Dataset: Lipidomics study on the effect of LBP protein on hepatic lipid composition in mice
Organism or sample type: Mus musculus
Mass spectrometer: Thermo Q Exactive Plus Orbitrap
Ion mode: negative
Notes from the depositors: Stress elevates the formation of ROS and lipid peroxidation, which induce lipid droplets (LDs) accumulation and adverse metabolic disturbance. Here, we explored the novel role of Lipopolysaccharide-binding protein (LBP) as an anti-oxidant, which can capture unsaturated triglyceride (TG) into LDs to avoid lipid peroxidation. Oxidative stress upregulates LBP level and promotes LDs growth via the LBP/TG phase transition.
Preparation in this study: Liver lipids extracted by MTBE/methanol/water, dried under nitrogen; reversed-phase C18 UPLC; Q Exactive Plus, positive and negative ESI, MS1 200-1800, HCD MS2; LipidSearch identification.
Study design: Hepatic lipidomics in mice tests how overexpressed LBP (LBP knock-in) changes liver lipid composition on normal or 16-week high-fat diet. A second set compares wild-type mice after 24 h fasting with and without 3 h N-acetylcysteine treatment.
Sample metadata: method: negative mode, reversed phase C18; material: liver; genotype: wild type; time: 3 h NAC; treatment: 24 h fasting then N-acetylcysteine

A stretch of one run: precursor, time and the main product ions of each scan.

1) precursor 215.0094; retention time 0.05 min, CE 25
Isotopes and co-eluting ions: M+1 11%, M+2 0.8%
186.897 <1%>;
215.009 <100%>

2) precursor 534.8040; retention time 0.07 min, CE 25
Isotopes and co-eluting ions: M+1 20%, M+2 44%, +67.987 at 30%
90.985 <15%>;
97.334 <15%>;
124.573 <15%>;
174.954 <100%>;
301.208 <52%>

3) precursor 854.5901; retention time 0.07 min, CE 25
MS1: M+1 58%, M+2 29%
229.018 <41%>;
253.016 <31%>;
301.223 <44%>;
303.233 <100%>;
308.236 <30%>;
466.702 <28%>;
628.971 <30%>;
794.570 <48%>

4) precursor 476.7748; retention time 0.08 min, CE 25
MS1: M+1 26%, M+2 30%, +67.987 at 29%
76.029 <37%>;
86.043 <39%>;
98.081 <37%>;
133.015 <34%>;
144.892 <40%>;
301.210 <82%>;
352.798 <100%>;
364.799 <97%>;
414.312 <43%>

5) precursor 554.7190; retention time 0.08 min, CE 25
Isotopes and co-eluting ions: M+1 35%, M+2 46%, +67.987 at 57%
144.146 <31%>;
145.139 <31%>;
301.214 <100%>;
364.798 <58%>;
523.875 <38%>

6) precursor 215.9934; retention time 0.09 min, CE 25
122.893 <1%>;
125.872 <19%>;
126.880 <1%>;
144.008 <2%>;
157.862 <26%>;
170.870 <2%>;
215.993 <100%>

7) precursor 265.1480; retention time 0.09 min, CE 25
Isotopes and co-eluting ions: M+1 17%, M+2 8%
96.959 <5%>;
265.148 <100%>

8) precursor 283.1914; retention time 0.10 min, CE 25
265.181 <23%>;
283.193 <100%>

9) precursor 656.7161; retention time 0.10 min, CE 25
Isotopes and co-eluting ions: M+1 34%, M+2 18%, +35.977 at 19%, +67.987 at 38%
99.899 <64%>;
362.304 <71%>;
433.395 <81%>;
496.130 <74%>;
510.729 <100%>

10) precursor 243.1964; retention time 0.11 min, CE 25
122.893 <66%>;
125.097 <10%>;
146.961 <23%>;
174.955 <100%>;
199.134 <11%>;
199.851 <19%>;
214.202 <11%>;
225.150 <14%>;
243.197 <94%>

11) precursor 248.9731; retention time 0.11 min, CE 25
112.984 <2%>;
204.897 <2%>;
248.973 <100%>

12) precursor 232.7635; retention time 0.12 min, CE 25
97.065 <4%>;
100.925 <6%>;
116.920 <6%>;
132.867 <74%>;
134.864 <100%>;
159.066 <9%>;
176.942 <6%>;
182.897 <3%>;
188.942 <7%>;
232.763 <59%>

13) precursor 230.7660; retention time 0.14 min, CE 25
125.872 <2%>;
132.867 <100%>;
184.950 <10%>;
227.990 <4%>;
228.011 <3%>;
230.766 <35%>

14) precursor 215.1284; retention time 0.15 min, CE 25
125.872 <82%>;
157.862 <89%>;
215.127 <100%>

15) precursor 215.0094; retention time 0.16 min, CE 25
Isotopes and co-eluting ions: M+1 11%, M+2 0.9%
214.961 <1%>;
215.009 <100%>;
215.048 <1%>;
215.059 <1%>;
215.127 <1%>

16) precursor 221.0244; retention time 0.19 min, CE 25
90.988 <6%>;
91.104 <6%>;
123.901 <16%>;
133.045 <12%>;
152.047 <23%>;
176.214 <6%>;
177.034 <99%>;
177.091 <15%>;
221.024 <100%>

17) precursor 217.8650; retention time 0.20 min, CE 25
94.066 <6%>;
127.869 <84%>;
159.859 <100%>

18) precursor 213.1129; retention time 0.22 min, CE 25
106.988 <9%>;
112.985 <50%>;
112.999 <14%>;
118.894 <100%>;
141.894 <83%>;
151.112 <21%>;
168.891 <17%>;
169.086 <20%>;
169.123 <30%>;
213.113 <96%>

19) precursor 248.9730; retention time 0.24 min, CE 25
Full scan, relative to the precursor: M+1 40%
112.985 <2%>;
204.897 <1%>;
248.973 <100%>

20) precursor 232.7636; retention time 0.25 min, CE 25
99.924 <4%>;
100.924 <5%>;
116.919 <9%>;
132.867 <71%>;
134.864 <100%>;
144.901 <4%>;
159.065 <15%>;
176.942 <4%>;
188.942 <16%>;
232.764 <64%>

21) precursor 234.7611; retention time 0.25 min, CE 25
132.867 <21%>;
134.864 <100%>;
136.862 <51%>;
144.903 <4%>;
149.878 <5%>;
234.761 <66%>

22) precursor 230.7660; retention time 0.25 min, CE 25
110.945 <3%>;
132.867 <100%>;
182.897 <6%>;
184.950 <9%>;
216.029 <3%>;
230.765 <33%>

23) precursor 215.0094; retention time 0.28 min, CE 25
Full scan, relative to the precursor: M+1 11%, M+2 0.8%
214.960 <1%>;
215.009 <100%>;
215.048 <1%>;
215.058 <1%>;
215.128 <1%>

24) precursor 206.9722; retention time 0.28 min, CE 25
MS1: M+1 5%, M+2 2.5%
118.992 <15%>;
162.982 <100%>;
206.972 <51%>

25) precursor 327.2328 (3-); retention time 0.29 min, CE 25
102.947 <17%>;
136.909 <45%>;
146.938 <100%>;
180.899 <44%>;
190.927 <92%>;
213.034 <19%>;
228.753 <33%>;
283.243 <45%>;
410.744 <16%>;
724.447 <17%>

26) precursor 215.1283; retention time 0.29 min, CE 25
125.872 <100%>;
157.862 <98%>;
215.127 <80%>

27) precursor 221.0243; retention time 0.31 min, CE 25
110.946 <13%>;
133.044 <19%>;
152.047 <33%>;
177.034 <100%>;
177.092 <14%>;
179.186 <8%>;
201.814 <9%>;
203.073 <11%>;
221.025 <91%>

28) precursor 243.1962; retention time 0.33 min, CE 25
85.097 <7%>;
107.924 <7%>;
110.945 <8%>;
122.893 <10%>;
144.910 <7%>;
146.960 <29%>;
174.956 <100%>;
199.848 <8%>;
225.150 <14%>;
243.198 <55%>

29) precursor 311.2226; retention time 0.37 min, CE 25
108.092 <10%>;
174.955 <72%>;
193.871 <11%>;
249.223 <13%>;
267.232 <12%>;
293.213 <14%>;
311.225 <100%>

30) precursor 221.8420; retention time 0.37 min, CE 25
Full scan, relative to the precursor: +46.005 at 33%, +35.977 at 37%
80.971 <7%>;
100.002 <11%>;
110.942 <9%>;
147.135 <8%>;
162.839 <42%>;
168.054 <10%>;
178.086 <8%>;
181.185 <8%>;
215.847 <16%>;
221.842 <100%>

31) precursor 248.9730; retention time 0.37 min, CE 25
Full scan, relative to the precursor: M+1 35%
112.984 <1%>;
248.973 <100%>

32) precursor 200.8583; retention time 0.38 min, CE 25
99.925 <17%>;
115.920 <1%>;
139.076 <1%>;
139.112 <2%>;
157.087 <1%>;
183.066 <1%>;
183.103 <1%>;
200.858 <100%>

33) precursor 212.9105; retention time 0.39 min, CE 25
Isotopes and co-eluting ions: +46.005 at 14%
93.042 <2%>;
99.925 <4%>;
112.985 <2%>;
116.927 <3%>;
118.923 <88%>;
151.111 <2%>;
166.094 <2%>;
169.087 <3%>;
169.123 <8%>;
212.910 <100%>

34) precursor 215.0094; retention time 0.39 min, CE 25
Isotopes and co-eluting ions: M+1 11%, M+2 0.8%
214.960 <1%>;
215.009 <100%>;
215.048 <1%>;
215.058 <1%>;
215.128 <1%>

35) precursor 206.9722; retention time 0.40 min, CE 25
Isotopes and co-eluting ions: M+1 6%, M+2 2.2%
99.925 <3%>;
118.992 <13%>;
121.029 <2%>;
159.859 <2%>;
162.982 <100%>;
163.004 <3%>;
163.112 <3%>;
163.847 <2%>;
168.048 <2%>;
206.972 <52%>

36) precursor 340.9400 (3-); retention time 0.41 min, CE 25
75.007 <40%>;
77.493 <11%>;
115.920 <64%>;
133.422 <12%>;
158.975 <50%>;
222.840 <100%>;
250.012 <12%>;
297.243 <22%>;
340.943 <10%>;
714.885 <13%>

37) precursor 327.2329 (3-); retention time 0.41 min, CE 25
75.008 <41%>;
110.945 <43%>;
115.920 <63%>;
146.938 <75%>;
157.594 <37%>;
158.974 <43%>;
190.928 <100%>;
222.841 <70%>;
283.242 <43%>;
301.227 <40%>

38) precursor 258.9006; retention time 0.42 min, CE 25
99.925 <16%>;
146.938 <1%>;
200.858 <100%>;
215.816 <2%>

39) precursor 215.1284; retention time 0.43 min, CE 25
214.960 <1%>;
214.970 <1%>;
215.009 <100%>;
215.048 <1%>;
215.058 <1%>;
215.127 <1%>

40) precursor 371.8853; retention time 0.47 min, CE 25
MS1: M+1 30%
86.617 <71%>;
95.623 <80%>;
96.628 <72%>;
200.859 <100%>;
246.774 <80%>

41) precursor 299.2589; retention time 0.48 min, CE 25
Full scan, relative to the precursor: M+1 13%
91.951 <5%>;
107.925 <5%>;
187.941 <7%>;
197.856 <16%>;
199.851 <65%>;
252.999 <6%>;
271.226 <6%>;
299.258 <100%>

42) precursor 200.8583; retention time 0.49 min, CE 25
99.925 <14%>;
200.858 <100%>

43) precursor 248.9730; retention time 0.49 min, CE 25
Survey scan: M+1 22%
112.984 <1%>;
248.973 <100%>

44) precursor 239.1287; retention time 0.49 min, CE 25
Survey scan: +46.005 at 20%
99.925 <52%>;
195.139 <61%>;
239.129 <100%>

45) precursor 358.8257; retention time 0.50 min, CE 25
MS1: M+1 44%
78.672 <9%>;
115.920 <11%>;
126.227 <7%>;
196.633 <7%>;
199.851 <100%>;
262.861 <6%>

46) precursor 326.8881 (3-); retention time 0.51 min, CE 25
115.920 <100%>;
144.923 <58%>;
146.938 <42%>;
158.975 <71%>;
190.928 <37%>;
200.858 <32%>;
204.263 <19%>;
222.840 <77%>;
283.243 <35%>;
630.263 <20%>

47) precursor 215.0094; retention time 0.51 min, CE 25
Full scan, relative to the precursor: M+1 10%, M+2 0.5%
214.960 <1%>;
215.009 <100%>;
215.048 <1%>;
215.057 <1%>;
215.127 <1%>

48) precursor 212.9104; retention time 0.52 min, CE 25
99.925 <3%>;
118.923 <85%>;
151.111 <3%>;
169.087 <2%>;
169.122 <5%>;
195.101 <2%>;
212.910 <100%>

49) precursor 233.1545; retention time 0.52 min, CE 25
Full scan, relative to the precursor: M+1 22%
97.065 <7%>;
100.925 <3%>;
116.921 <4%>;
125.093 <3%>;
159.065 <16%>;
176.943 <4%>;
188.136 <3%>;
188.942 <5%>;
227.766 <7%>;
233.154 <100%>

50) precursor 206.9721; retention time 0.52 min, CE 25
92.010 <3%>;
99.925 <7%>;
105.100 <4%>;
115.920 <4%>;
118.992 <16%>;
121.029 <7%>;
162.982 <100%>;
163.075 <7%>;
163.111 <4%>;
206.972 <46%>

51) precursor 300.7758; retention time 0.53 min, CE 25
199.850 <100%>;
200.850 <12%>;
231.274 <3%>;
300.777 <53%>

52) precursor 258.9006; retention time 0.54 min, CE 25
99.925 <14%>;
199.850 <1%>;
200.858 <100%>;
215.817 <1%>

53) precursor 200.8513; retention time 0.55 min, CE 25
99.925 <100%>

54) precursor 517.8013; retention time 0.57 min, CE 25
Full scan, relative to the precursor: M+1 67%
77.639 <90%>;
116.264 <83%>;
127.718 <100%>;
156.982 <88%>;
199.852 <100%>

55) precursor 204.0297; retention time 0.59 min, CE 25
99.924 <22%>;
100.925 <35%>;
160.041 <27%>;
182.059 <21%>;
204.030 <100%>

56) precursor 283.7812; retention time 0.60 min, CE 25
110.941 <3%>;
199.850 <12%>;
283.781 <100%>

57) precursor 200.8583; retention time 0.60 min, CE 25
99.925 <15%>;
200.858 <100%>

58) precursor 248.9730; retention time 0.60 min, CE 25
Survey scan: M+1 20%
112.985 <1%>;
228.109 <1%>;
248.973 <100%>

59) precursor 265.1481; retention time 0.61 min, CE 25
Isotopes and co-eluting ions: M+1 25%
134.007 <5%>;
265.147 <100%>

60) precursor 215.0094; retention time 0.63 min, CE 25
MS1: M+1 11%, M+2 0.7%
214.961 <1%>;
214.970 <1%>;
215.009 <100%>;
215.059 <1%>;
215.127 <1%>

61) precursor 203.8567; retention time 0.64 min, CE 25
100.925 <11%>;
135.040 <7%>;
151.942 <7%>;
178.050 <11%>;
178.919 <7%>;
197.212 <8%>;
203.858 <100%>

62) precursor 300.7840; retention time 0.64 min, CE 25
199.850 <100%>;
200.850 <11%>;
240.904 <1%>

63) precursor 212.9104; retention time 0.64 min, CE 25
93.987 <1%>;
111.103 <1%>;
115.919 <2%>;
118.923 <85%>;
144.902 <2%>;
169.086 <4%>;
169.123 <7%>;
169.160 <2%>;
212.910 <100%>

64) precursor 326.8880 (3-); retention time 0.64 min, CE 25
75.008 <11%>;
100.932 <17%>;
110.941 <13%>;
115.920 <100%>;
144.923 <59%>;
158.975 <82%>;
200.857 <33%>;
222.840 <82%>;
283.242 <21%>;
810.105 <11%>

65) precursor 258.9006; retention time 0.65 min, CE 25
99.925 <15%>;
200.858 <100%>

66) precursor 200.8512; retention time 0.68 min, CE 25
99.925 <100%>

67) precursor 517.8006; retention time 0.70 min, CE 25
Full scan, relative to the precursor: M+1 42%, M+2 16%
87.663 <39%>;
104.289 <29%>;
138.262 <26%>;
199.850 <33%>;
301.231 <100%>;
323.143 <28%>

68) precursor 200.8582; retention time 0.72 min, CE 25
99.925 <15%>;
200.858 <100%>

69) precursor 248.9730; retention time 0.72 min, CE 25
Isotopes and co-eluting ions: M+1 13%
248.973 <100%>;
249.036 <1%>;
249.149 <1%>

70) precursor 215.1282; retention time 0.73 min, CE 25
214.960 <1%>;
214.971 <1%>;
215.009 <100%>;
215.049 <1%>;
215.058 <1%>;
215.127 <1%>

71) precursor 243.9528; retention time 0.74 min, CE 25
99.925 <7%>;
115.920 <74%>;
158.975 <40%>;
185.863 <9%>;
199.851 <19%>;
200.851 <100%>;
201.866 <10%>;
203.874 <16%>;
215.845 <44%>;
217.902 <13%>

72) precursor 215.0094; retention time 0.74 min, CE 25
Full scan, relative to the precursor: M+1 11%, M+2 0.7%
214.960 <1%>;
215.009 <100%>;
215.048 <1%>;
215.057 <1%>;
215.128 <1%>

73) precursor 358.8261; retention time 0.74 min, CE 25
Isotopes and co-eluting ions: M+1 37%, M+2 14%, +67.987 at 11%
78.673 <3%>;
115.920 <7%>;
150.024 <3%>;
199.851 <100%>

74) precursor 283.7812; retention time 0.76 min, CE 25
199.850 <10%>;
229.880 <3%>;
283.781 <100%>

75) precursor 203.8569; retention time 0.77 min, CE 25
93.893 <7%>;
100.925 <10%>;
101.923 <8%>;
116.840 <5%>;
160.039 <10%>;
168.123 <7%>;
178.050 <13%>;
203.858 <100%>

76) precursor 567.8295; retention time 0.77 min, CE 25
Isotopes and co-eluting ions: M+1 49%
366.669 <91%>;
385.312 <76%>;
387.701 <100%>;
491.136 <78%>

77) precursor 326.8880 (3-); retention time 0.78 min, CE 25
75.008 <13%>;
100.932 <15%>;
115.920 <100%>;
126.222 <11%>;
144.923 <69%>;
158.975 <61%>;
200.859 <28%>;
222.840 <94%>;
231.283 <13%>;
283.243 <17%>

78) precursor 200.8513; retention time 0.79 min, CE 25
99.925 <100%>

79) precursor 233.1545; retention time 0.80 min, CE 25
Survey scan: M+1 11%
97.065 <5%>;
159.066 <17%>;
188.942 <6%>;
189.092 <4%>;
233.154 <100%>

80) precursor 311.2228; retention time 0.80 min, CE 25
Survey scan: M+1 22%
75.007 <9%>;
174.956 <41%>;
231.273 <13%>;
293.213 <20%>;
293.802 <9%>;
311.225 <100%>

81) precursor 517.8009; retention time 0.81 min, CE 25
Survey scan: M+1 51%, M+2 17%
199.851 <100%>;
200.860 <38%>;
392.270 <30%>;
458.061 <33%>

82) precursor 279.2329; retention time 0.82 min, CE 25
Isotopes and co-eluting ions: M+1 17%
216.847 <6%>;
279.232 <100%>

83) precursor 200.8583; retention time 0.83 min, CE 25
99.925 <15%>;
200.858 <100%>

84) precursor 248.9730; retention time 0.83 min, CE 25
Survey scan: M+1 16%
112.985 <1%>;
228.118 <1%>;
248.973 <100%>

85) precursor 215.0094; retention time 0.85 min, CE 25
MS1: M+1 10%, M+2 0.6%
214.960 <1%>;
215.009 <100%>;
215.048 <1%>;
215.058 <1%>;
215.127 <1%>

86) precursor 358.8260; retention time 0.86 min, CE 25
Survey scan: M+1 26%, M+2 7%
75.873 <3%>;
77.912 <3%>;
105.983 <3%>;
115.920 <4%>;
199.850 <100%>;
230.965 <3%>;
300.784 <3%>

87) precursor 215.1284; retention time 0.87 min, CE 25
214.961 <1%>;
214.971 <1%>;
215.009 <100%>;
215.048 <1%>;
215.058 <1%>;
215.127 <1%>

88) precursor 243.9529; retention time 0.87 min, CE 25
99.925 <8%>;
115.920 <84%>;
158.974 <50%>;
185.863 <9%>;
199.851 <19%>;
200.851 <100%>;
201.866 <14%>;
203.875 <8%>;
215.845 <33%>;
217.901 <20%>

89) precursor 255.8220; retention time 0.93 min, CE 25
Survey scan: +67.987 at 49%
112.985 <1%>;
119.034 <1%>;
124.006 <41%>;
166.017 <5%>;
196.028 <2%>;
197.894 <1%>;
217.850 <3%>;
219.845 <100%>;
255.822 <7%>

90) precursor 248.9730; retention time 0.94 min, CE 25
115.919 <1%>;
124.006 <17%>;
135.030 <4%>;
150.017 <3%>;
151.025 <3%>;
151.039 <1%>;
169.050 <2%>;
204.966 <4%>;
230.946 <10%>;
248.976 <100%>

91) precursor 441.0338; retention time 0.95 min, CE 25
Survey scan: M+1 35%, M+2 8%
99.925 <12%>;
111.019 <100%>;
115.919 <26%>;
116.927 <18%>;
151.025 <7%>;
212.948 <5%>;
244.975 <25%>;
405.014 <48%>;
405.113 <31%>;
441.034 <57%>

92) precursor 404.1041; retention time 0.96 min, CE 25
115.920 <3%>;
125.872 <5%>;
141.867 <4%>;
157.862 <3%>;
183.878 <7%>;
184.886 <3%>;
197.894 <22%>;
236.892 <7%>;
255.900 <44%>;
367.927 <100%>

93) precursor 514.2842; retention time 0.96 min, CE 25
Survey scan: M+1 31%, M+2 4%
128.567 <1%>;
514.284 <100%>

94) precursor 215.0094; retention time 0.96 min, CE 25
89.023 <1%>;
215.009 <100%>

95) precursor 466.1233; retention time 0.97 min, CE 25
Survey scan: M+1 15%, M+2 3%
79.956 <3%>;
124.006 <100%>;
429.996 <3%>

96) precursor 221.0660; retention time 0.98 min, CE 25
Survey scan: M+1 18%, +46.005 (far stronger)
83.013 <8%>;
85.028 <24%>;
87.007 <9%>;
99.007 <10%>;
101.023 <95%>;
113.024 <25%>;
131.034 <16%>;
152.046 <10%>;
161.044 <7%>;
221.065 <100%>

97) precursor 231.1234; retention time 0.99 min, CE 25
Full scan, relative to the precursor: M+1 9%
75.008 <6%>;
115.920 <1%>;
187.941 <1%>;
231.123 <100%>

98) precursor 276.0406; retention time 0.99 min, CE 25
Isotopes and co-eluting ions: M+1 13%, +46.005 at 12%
79.956 <3%>;
110.947 <1%>;
124.006 <100%>;
186.042 <2%>;
191.994 <1%>;
218.832 <1%>;
229.023 <2%>

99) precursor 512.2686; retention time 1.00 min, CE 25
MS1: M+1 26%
124.006 <1%>;
128.064 <1%>;
512.268 <100%>

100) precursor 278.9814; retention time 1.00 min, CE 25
100.932 <5%>;
110.024 <6%>;
111.019 <23%>;
115.920 <14%>;
116.928 <7%>;
200.056 <12%>;
212.949 <4%>;
242.960 <13%>;
243.062 <100%>;
278.982 <10%>

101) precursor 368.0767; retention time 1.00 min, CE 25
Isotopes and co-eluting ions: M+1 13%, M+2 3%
79.956 <3%>;
124.006 <100%>

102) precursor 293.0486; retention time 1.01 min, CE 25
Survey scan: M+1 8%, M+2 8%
112.985 <100%>;
115.920 <3%>;
125.046 <5%>;
130.086 <4%>;
131.090 <4%>;
157.035 <5%>;
221.154 <10%>;
225.000 <3%>;
236.105 <16%>;
257.080 <6%>

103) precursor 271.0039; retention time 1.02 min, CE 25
79.956 <2%>;
124.006 <100%>;
135.030 <8%>;
165.019 <1%>;
203.019 <2%>;
203.082 <5%>;
225.065 <2%>;
243.065 <1%>;
271.004 <8%>

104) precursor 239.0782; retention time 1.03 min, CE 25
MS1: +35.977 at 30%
82.924 <1%>;
95.013 <6%>;
101.023 <1%>;
102.956 <3%>;
125.046 <100%>;
139.062 <2%>;
177.091 <2%>;
177.127 <1%>;
195.102 <2%>;
195.138 <10%>

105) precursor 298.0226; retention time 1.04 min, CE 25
107.049 <4%>;
118.050 <49%>;
124.006 <18%>;
135.030 <10%>;
151.025 <100%>;
166.058 <3%>;
178.050 <3%>;
189.054 <3%>;
190.058 <3%>;
254.127 <19%>

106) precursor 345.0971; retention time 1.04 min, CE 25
89.023 <5%>;
101.023 <6%>;
124.006 <100%>;
151.025 <26%>;
164.071 <23%>;
165.075 <27%>;
201.113 <4%>;
229.804 <5%>;
313.035 <4%>;
327.220 <4%>

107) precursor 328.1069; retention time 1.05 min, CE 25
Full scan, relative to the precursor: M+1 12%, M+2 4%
89.023 <16%>;
101.023 <9%>;
113.023 <5%>;
119.034 <10%>;
124.007 <19%>;
148.043 <100%>;
179.055 <5%>;
191.994 <10%>;
244.065 <5%>;
312.998 <3%>

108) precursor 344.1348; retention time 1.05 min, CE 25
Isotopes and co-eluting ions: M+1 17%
89.023 <12%>;
101.023 <7%>;
113.023 <7%>;
119.034 <7%>;
124.006 <25%>;
147.045 <7%>;
164.039 <8%>;
164.071 <100%>;
179.055 <5%>;
191.994 <12%>

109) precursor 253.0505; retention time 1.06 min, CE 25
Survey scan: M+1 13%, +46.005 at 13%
89.023 <2%>;
91.039 <1%>;
101.023 <2%>;
113.023 <1%>;
119.034 <1%>;
137.024 <1%>;
179.055 <1%>;
209.154 <1%>;
253.050 <100%>

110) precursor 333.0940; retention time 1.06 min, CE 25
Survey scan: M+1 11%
89.023 <100%>;
110.023 <3%>;
112.985 <25%>;
115.920 <7%>;
158.975 <4%>;
200.055 <5%>;
200.988 <4%>;
243.062 <28%>;
265.144 <3%>;
297.112 <12%>

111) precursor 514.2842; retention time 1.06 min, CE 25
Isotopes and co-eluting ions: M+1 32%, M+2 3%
514.284 <100%>;
514.466 <1%>

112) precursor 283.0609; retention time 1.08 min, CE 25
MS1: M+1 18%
103.039 <3%>;
112.984 <1%>;
150.041 <1%>;
151.025 <18%>;
224.049 <1%>;
255.066 <1%>;
265.181 <1%>;
268.005 <1%>;
268.038 <26%>;
283.063 <100%>

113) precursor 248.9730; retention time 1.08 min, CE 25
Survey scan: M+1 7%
112.985 <7%>;
115.920 <1%>;
124.006 <1%>;
135.030 <3%>;
165.074 <1%>;
181.069 <1%>;
181.086 <1%>;
189.056 <1%>;
212.949 <1%>;
248.973 <100%>

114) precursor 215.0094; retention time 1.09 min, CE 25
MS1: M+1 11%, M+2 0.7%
214.959 <1%>;
215.009 <100%>;
215.127 <1%>

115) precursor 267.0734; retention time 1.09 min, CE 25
111.019 <4%>;
112.984 <3%>;
135.030 <100%>;
252.043 <67%>;
252.085 <6%>

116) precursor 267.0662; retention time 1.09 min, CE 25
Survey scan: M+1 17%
111.019 <1%>;
112.984 <1%>;
135.030 <19%>;
199.097 <1%>;
252.043 <14%>;
252.086 <2%>;
267.068 <100%>

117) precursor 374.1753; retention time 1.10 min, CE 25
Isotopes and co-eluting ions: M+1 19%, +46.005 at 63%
141.066 <29%>;
147.059 <10%>;
169.097 <54%>;
172.043 <14%>;
189.070 <100%>;
201.123 <10%>;
256.148 <10%>;
298.158 <22%>;
332.165 <27%>;
374.175 <94%>

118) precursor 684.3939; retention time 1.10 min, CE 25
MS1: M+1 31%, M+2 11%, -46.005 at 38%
112.984 <9%>;
115.920 <5%>;
158.974 <5%>;
227.115 <6%>;
301.217 <6%>;
453.281 <13%>;
503.333 <4%>;
504.341 <18%>;
606.364 <6%>;
638.389 <100%>
